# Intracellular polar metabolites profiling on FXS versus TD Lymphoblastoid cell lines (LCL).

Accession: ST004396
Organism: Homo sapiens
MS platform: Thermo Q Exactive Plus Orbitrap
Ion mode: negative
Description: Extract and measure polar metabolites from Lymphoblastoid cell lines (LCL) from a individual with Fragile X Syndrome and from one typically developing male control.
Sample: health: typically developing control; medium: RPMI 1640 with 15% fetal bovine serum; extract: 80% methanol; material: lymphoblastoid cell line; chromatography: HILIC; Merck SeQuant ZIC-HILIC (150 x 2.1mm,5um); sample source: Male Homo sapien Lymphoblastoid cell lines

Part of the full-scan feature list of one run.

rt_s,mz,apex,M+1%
284,164.065,5.3e4,-
284,108.044,5.3e4,-
284,253.084,4.8e4,-
284,255.087,1.7e5,-
284,365.055,1.2e5,-
285,115.003,1.2e5,-
285,346.081,8.1e4,-
285,148.061,7.2e4,-
285,211.097,4.7e4,-
285,442.998,4.4e4,-
285,212.057,4.2e4,-
286,343.101,5.6e4,-
286,405.047,4.4e4,23
287,138.066,2.7e5,-
287,215.128,9.3e4,-
287,687.153,7.9e4,-
287,136.014,5.6e4,-
287,587.143,5.1e4,-
287,85.768,4.5e4,-
287,343.051,1.6e5,-
287,255.093,6.5e4,-
287,317.093,4.4e4,-
288,178.017,2.0e5,-
288,142.050,1.0e5,-
288,140.071,4.2e4,-
290,94.989,1.1e5,-
290,144.066,9.1e4,-
290,125.023,5.0e4,-
290,306.058,4.7e4,-
291,138.019,5.0e4,-
291,215.093,4.7e4,-
292,75.007,4.2e5,-
292,158.035,6.8e4,-
292,169.051,5.7e4,-
292,125.060,5.1e4,-
292,158.054,4.7e4,-
292,199.097,4.6e4,-
294,194.905,8.8e4,-
294,120.995,4.5e4,-
295,86.023,2.0e5,-
295,180.033,7.7e4,-
295,245.078,4.7e4,-
295,141.066,4.5e4,-
297,239.040,5.0e4,-
298,135.065,4.5e5,-
298,116.927,2.8e5,-
298,184.007,4.8e4,-
300,161.064,1.0e5,-
301,219.051,4.6e4,-
301,185.111,4.5e4,-
303,82.040,3.6e5,-
303,81.044,2.8e5,-
303,138.066,2.3e5,-
303,116.034,2.3e5,-
303,84.019,9.6e4,-
303,112.003,5.1e4,-
303,139.014,4.5e4,-
303,139.061,4.2e4,-
304,170.996,1.5e5,-
304,162.959,1.4e5,-
304,228.932,9.9e4,-
304,98.035,9.5e4,-
304,97.003,7.4e4,-
304,132.029,7.3e4,-
304,147.030,7.0e4,-
304,126.030,6.5e4,-
304,180.077,5.9e4,-
304,122.071,5.1e4,-
304,207.088,4.8e4,-
304,123.066,4.7e4,-
304,106.036,4.6e4,-
304,201.089,4.5e4,-
305,89.020,3.2e5,-
305,93.008,3.0e5,-
305,135.030,1.8e5,-
305,227.092,1.3e5,-
305,162.078,1.1e5,-
305,104.024,9.8e4,-
305,137.046,9.1e4,-
305,89.017,8.6e4,-
305,141.127,8.5e4,-
305,155.035,7.0e4,-
305,141.029,6.5e4,-
305,189.057,6.4e4,-
305,199.062,6.3e4,-
305,199.037,5.3e4,-
305,213.078,5.3e4,-
305,109.003,5.3e4,-
305,180.957,5.1e4,-
305,135.038,5.1e4,-
305,158.054,4.7e4,-
305,212.057,4.2e4,-
305,143.915,4.2e4,-
307,75.007,4.2e5,-
307,98.023,3.8e5,-
307,86.023,2.8e5,-
307,172.957,1.4e5,-
307,117.020,1.1e5,-
307,115.014,9.1e4,-
307,182.046,7.2e4,-
307,218.068,5.8e4,-
307,149.054,5.6e4,-
307,94.040,5.4e4,-
307,219.033,4.8e4,-
307,172.070,4.8e4,-
307,189.041,4.5e4,-
307,268.095,4.3e4,-
307,240.871,4.3e4,-
307,173.117,4.3e4,-
307,270.976,5.3e4,-
308,186.045,2.8e5,-
308,288.986,9.5e4,-
308,181.064,7.5e4,-
308,115.020,6.0e4,-
308,155.045,5.2e4,-
308,156.962,5.1e4,-
308,226.084,4.4e4,-
310,146.965,3.1e5,-
310,71.012,1.8e5,-
310,122.966,6.8e4,-
310,206.046,6.0e4,-
310,261.024,5.1e4,-
310,125.060,5.0e4,-
310,199.133,4.4e4,-
310,144.974,4.2e4,-
311,75.007,4.3e5,-
311,91.027,4.1e5,-
311,132.867,1.2e5,-
311,134.864,8.7e4,-
311,168.049,5.3e4,-
311,283.164,4.2e4,-
311,182.963,4.2e4,-
313,101.059,4.4e5,-
313,215.064,9.6e4,-
313,152.001,6.4e4,-
314,151.039,4.6e4,-
316,235.953,9.7e4,-
317,124.047,9.5e4,-
317,142.050,4.2e4,-
318,89.021,1.6e5,-
318,113.023,6.6e4,-
318,223.798,4.2e4,-
320,101.980,7.1e4,-
320,145.086,6.3e4,-
320,148.969,5.2e4,-
320,251.032,4.6e4,-
321,189.077,4.5e5,-
321,121.040,4.3e5,-
321,198.078,3.9e5,-
321,172.062,3.8e5,-
321,146.035,3.3e5,-
321,216.089,2.6e5,-
321,138.066,2.5e5,-
321,190.073,2.4e5,-
321,116.024,2.3e5,-
321,108.055,2.3e5,-
321,133.040,2.3e5,-
321,225.089,2.2e5,-
321,165.077,2.1e5,-
321,212.094,2.0e5,-
321,161.082,1.9e5,-
321,135.055,1.9e5,-
321,162.078,1.8e5,-
321,188.057,1.8e5,-
321,119.060,1.7e5,-
321,174.078,1.7e5,-
321,120.019,1.7e5,-
321,228.089,1.6e5,-
321,164.082,1.6e5,-
321,196.062,1.6e5,-
321,191.093,1.5e5,-
321,203.093,1.5e5,-
321,205.072,1.5e5,-
321,243.100,1.3e5,-
321,204.088,1.3e5,-
321,135.019,1.2e5,-
321,135.066,1.2e5,-
321,230.104,1.1e5,3
321,239.105,1.1e5,-
321,143.035,1.1e5,-
321,162.030,1.0e5,-
321,241.084,1.0e5,-
321,229.084,1.0e5,-
321,199.062,9.4e4,-
321,255.100,9.3e4,-
321,142.040,9.3e4,-
321,176.082,9.3e4,-
321,242.105,8.7e4,-
321,224.094,8.5e4,-
321,185.046,8.5e4,-
321,266.116,8.2e4,-
321,149.035,8.1e4,-
321,94.040,7.7e4,-
321,240.089,7.6e4,-
321,252.101,7.5e4,-
321,149.054,7.3e4,-
321,230.068,7.2e4,-
321,227.105,6.8e4,-
321,108.032,6.8e4,-
321,220.084,6.7e4,-
321,269.116,6.7e4,-
321,257.116,6.3e4,-
321,226.109,5.7e4,-
321,238.085,5.7e4,-
321,212.057,5.5e4,-
321,282.111,5.4e4,-
321,117.045,5.3e4,-
321,231.100,4.8e4,-
321,221.068,4.6e4,-
321,267.100,4.6e4,-
321,258.100,4.6e4,-
321,234.100,4.5e4,-
321,239.069,4.5e4,-
321,249.090,4.4e4,-
321,240.100,4.4e4,-
321,259.095,4.3e4,-
321,112.003,4.2e4,-
322,231.943,8.3e4,-
323,161.913,5.8e4,-
323,146.024,5.1e4,-
323,244.897,2.1e5,-
323,245.895,1.8e5,-
323,273.077,6.5e4,-
323,241.899,5.5e4,-
324,98.023,3.0e5,-
324,222.063,8.2e4,-
324,124.983,8.2e4,-
324,159.102,5.9e4,-
326,138.066,1.9e5,-
326,130.094,1.1e5,-
326,200.052,7.1e4,-
326,234.995,5.2e4,-
326,199.133,4.8e4,-
326,275.996,6.3e4,10
329,108.019,3.5e5,-
329,94.003,2.5e5,-
329,76.003,1.6e5,-
329,117.020,1.2e5,-
329,218.086,8.8e4,-
329,158.035,8.8e4,-
329,280.079,7.3e4,-
329,123.030,7.1e4,-
329,84.019,6.9e4,-
329,154.061,6.3e4,-
329,100.998,5.2e4,-
329,149.054,4.9e4,-
329,111.008,4.3e4,-
330,129.031,1.1e5,-
330,155.035,9.8e4,-
330,193.072,9.3e4,-
330,135.066,8.8e4,-
330,226.073,7.8e4,-
330,97.003,6.7e4,-
330,101.034,5.6e4,-
330,95.060,5.6e4,-
330,170.046,5.2e4,-
330,273.111,4.9e4,-
330,136.014,4.2e4,-
331,75.007,4.2e5,-
331,128.038,3.8e5,-
331,227.960,1.5e5,-
331,128.048,1.0e5,-
331,191.030,7.6e4,-
331,167.107,6.1e4,-
333,128.019,2.0e5,-
333,267.074,1.3e5,11
334,237.091,3.6e5,-
334,301.042,1.0e5,-
334,388.116,4.9e4,14
334,97.106,4.6e4,-
334,140.071,4.2e4,-
336,155.009,1.5e5,-
336,119.034,1.3e5,-
336,201.113,8.6e4,-
336,229.108,6.7e4,-
336,99.007,6.1e4,-
336,408.090,5.0e4,25
336,141.055,4.5e4,-
336,295.034,4.4e4,11
337,129.031,3.3e5,-
337,200.094,1.3e5,-
337,176.056,1.1e5,-
337,132.019,1.1e5,-
337,196.062,1.0e5,-
337,135.066,7.6e4,-
337,148.062,7.0e4,-
337,188.093,6.7e4,-
337,172.070,6.5e4,-
337,158.054,6.3e4,-
337,167.070,6.0e4,-
337,218.104,5.8e4,-
337,185.046,5.8e4,-
337,173.117,5.4e4,-
337,213.078,5.3e4,-
337,182.056,4.2e4,-
338,123.055,4.0e5,-
338,116.070,2.9e5,-
338,94.003,2.8e5,-
338,128.041,2.2e5,-
338,139.050,1.6e5,-
338,117.020,1.6e5,-
338,430.085,1.3e5,19
338,178.061,1.3e5,-
338,177.041,1.2e5,-
338,339.123,1.2e5,-
338,128.021,1.1e5,-
338,229.084,8.6e4,-
338,168.014,7.9e4,-
338,168.041,7.3e4,-
338,109.003,7.0e4,-
338,128.015,6.7e4,-
338,218.068,6.4e4,-
338,131.009,6.1e4,-
338,217.073,5.8e4,-
338,94.040,5.5e4,-
338,121.003,5.4e4,-
338,264.101,4.9e4,-
338,187.081,4.9e4,-
338,108.032,4.8e4,-
338,235.083,4.5e4,-
338,362.121,4.3e4,-
340,178.071,1.8e5,-
340,128.054,5.8e4,-
340,185.111,4.3e4,-
341,140.985,1.5e5,-
341,128.049,1.4e5,-
343,224.803,1.1e5,-
343,104.024,1.0e5,-
343,316.739,8.3e4,-
343,185.118,6.6e4,-
343,132.029,5.3e4,-
343,126.030,4.9e4,-
343,318.737,4.6e4,-
344,203.082,3.5e5,-
344,226.801,7.2e4,-
344,215.837,6.3e4,-
344,125.060,4.6e4,-
344,173.056,4.4e4,-
346,302.001,1.5e5,-
346,190.009,1.4e5,-
346,299.068,5.7e4,-
346,111.008,4.3e4,-
346,317.079,4.2e4,11
348,187.072,4.2e5,6
348,144.029,3.5e5,-
348,87.044,3.1e5,-
348,297.071,9.9e4,10
348,132.029,5.1e4,-
348,192.033,4.5e4,-
350,126.019,1.9e5,-
350,197.082,4.8e4,-
350,108.032,4.6e4,-
350,157.129,4.2e4,-
351,165.018,2.0e5,-
351,158.046,1.7e5,-
351,199.073,8.4e4,-
351,203.057,8.2e4,-
351,147.030,7.8e4,-
351,169.051,7.7e4,-
351,176.082,6.1e4,-
351,135.038,5.6e4,-
351,201.089,5.5e4,-
351,172.070,5.3e4,-
351,190.062,5.1e4,-
351,160.070,4.4e4,-
351,207.088,4.3e4,-
353,138.066,2.0e5,-
353,176.001,6.8e4,-
353,147.042,5.5e4,-
353,170.046,5.4e4,-
353,182.046,5.2e4,-
353,87.019,4.8e4,-
353,212.057,4.5e4,-
353,106.036,4.5e4,-
354,84.044,1.2e5,-
354,137.046,7.3e4,-
354,208.020,7.0e4,-
354,149.035,5.7e4,-
354,94.040,5.6e4,-
354,122.071,4.3e4,-
355,315.081,1.6e5,11
356,231.023,2.3e5,-
357,124.990,4.3e5,-
357,104.034,1.6e5,-
357,320.011,6.0e4,-
357,99.007,5.2e4,-
357,367.136,5.1e4,13
357,144.974,4.3e4,-
359,137.035,2.9e5,-
359,168.027,1.5e5,-
359,98.035,9.5e4,-
359,99.080,8.5e4,-
359,93.044,7.2e4,-
359,231.087,6.4e4,-
359,118.003,4.7e4,-
360,121.051,4.5e5,-
360,189.040,2.9e5,-
360,188.057,1.3e5,-
360,135.066,9.8e4,-
360,156.056,9.2e4,-
